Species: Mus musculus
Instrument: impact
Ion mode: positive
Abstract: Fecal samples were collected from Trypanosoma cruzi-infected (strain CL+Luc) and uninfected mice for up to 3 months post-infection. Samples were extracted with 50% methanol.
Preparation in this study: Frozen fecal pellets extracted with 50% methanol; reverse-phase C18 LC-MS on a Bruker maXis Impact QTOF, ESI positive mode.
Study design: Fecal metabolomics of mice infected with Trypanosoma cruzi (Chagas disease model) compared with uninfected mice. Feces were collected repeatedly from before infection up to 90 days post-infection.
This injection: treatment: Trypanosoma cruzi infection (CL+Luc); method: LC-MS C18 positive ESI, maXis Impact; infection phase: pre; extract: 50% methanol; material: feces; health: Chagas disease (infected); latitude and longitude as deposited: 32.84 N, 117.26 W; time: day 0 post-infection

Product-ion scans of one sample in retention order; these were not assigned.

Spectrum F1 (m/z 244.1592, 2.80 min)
strong (>30%): 123.124 162.061
medium (5-30%): 69.077 70.073 79.063 81.077 84.088 86.105 99.051 102.100 104.056 109.109 110.077 112.121 116.055 120.087 129.107 130.092 134.065 144.051 147.116 155.123 158.096 159.098 174.030 192.038 202.023 208.031 210.050 220.034 228.057 236.025 238.042
weak (<5%): 103.058 188.036 194.079

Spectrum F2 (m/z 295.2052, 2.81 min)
strong (>30%): 107.056 136.081 150.083 206.123 278.180
medium (5-30%): 72.089 84.088 86.103 91.062 102.098 108.058 110.077 120.050 120.088 130.092 147.052 147.119 149.066 151.086 161.114 162.061 191.037 207.127 208.058 224.052 226.049 234.038 250.033 252.048 279.181 282.033
weak (<5%): 129.107 130.130 173.028 238.045 295.208

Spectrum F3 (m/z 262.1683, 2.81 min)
strong (>30%): 120.087 123.123
medium (5-30%): 70.072 81.076 84.088 103.060 109.108 110.078 116.077 121.091 145.035 170.066 177.061 254.041
weak (<5%): 72.086 86.101 91.061 95.091 107.057 130.093 142.073 146.066 159.095 162.064 188.077 192.039 197.077 200.009 202.027 205.079 214.101 218.083 220.030 221.062 238.043 256.057

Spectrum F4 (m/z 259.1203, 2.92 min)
strong (>30%): 120.087 221.178 234.956 239.189 257.199
medium (5-30%): 70.071 84.087 86.014 86.102 91.060 93.077 95.093 103.061 108.090 110.073 116.022 116.077 123.052 130.071 135.082 140.058 143.033 169.082 170.066 175.092 179.076 187.099 188.079 197.083 216.944 240.184 241.049 252.960 256.194 257.136 259.117

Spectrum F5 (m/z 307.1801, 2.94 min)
strong (>30%): 70.073 112.093 137.065
medium (5-30%): 71.078 72.088 84.089 86.104 107.056 110.079 120.089 129.109 136.082 136.118 137.115 146.065 147.118 149.069 166.067 170.102 175.124 179.076 183.122 200.125 201.129 203.039 218.134 220.183 221.048 221.170 238.043 256.052 264.022 264.210 274.193 305.161 307.181

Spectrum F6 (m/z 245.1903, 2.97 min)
strong (>30%): 86.103
medium (5-30%): 69.080 84.087 103.061 110.078 114.074 127.085 130.072 140.074 144.101 146.067 156.084 159.094 162.062 169.132 170.070 183.067 183.127 187.104 210.045 215.096 225.083 228.060 238.043 241.149 243.090
weak (<5%): 105.076 120.088 132.050 146.032 146.123 151.091 179.039 201.046 202.131 226.044

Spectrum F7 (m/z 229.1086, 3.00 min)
strong (>30%): 146.065 183.097
medium (5-30%): 84.088 105.075 110.076 115.061 117.063 118.069 130.071 132.088 142.071 143.078 144.086 157.090 158.102 159.098 168.084 170.063 184.100 220.035 229.106
weak (<5%): 79.061 86.106 91.060 111.081 120.089 128.056 155.080 156.086 161.098 162.058 174.989 183.055 185.107 188.076 202.023

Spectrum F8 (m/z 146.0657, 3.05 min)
strong (>30%): 128.055 129.054 146.066
medium (5-30%): 91.061 95.056 105.051 117.064 118.071 130.049
weak (<5%): 75.030 77.047 101.045 102.051 103.061 119.055 132.050

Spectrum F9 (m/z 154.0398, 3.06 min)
strong (>30%): 128.056 129.063 132.051 146.067
medium (5-30%): 91.062 102.052 104.056 117.062 130.071 133.055 144.049 145.056 147.070
weak (<5%): 75.032 95.057 105.052 107.051

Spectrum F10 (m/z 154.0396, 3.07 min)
strong (>30%): 128.056 129.063 132.051 146.066
medium (5-30%): 56.976 102.053 104.057 105.049 117.061 130.070 144.051
weak (<5%): 101.044 133.057 143.031 145.060

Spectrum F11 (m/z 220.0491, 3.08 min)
strong (>30%): 146.066 202.023
medium (5-30%): 91.061 107.057 118.070 128.054 130.072 132.050 147.070 156.061 162.061 174.026 184.014 186.026
weak (<5%): 108.057 110.077 120.088 129.061 137.102 160.027 165.019 173.076 192.038 199.070 203.026 204.038 205.028 210.047 215.067 218.002

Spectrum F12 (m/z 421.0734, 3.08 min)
strong (>30%): 248.027 266.037
medium (5-30%): 84.088 86.103 110.076 120.086 129.109 130.091 136.081 146.066 175.125 186.029 202.022 204.038 214.053 220.034 222.049 230.018 230.046 238.043 240.058 246.127 247.059 249.031 267.042 275.216 276.202 284.047 321.219 339.233 418.233 419.253 421.073
weak (<5%): 70.072 72.090 229.142
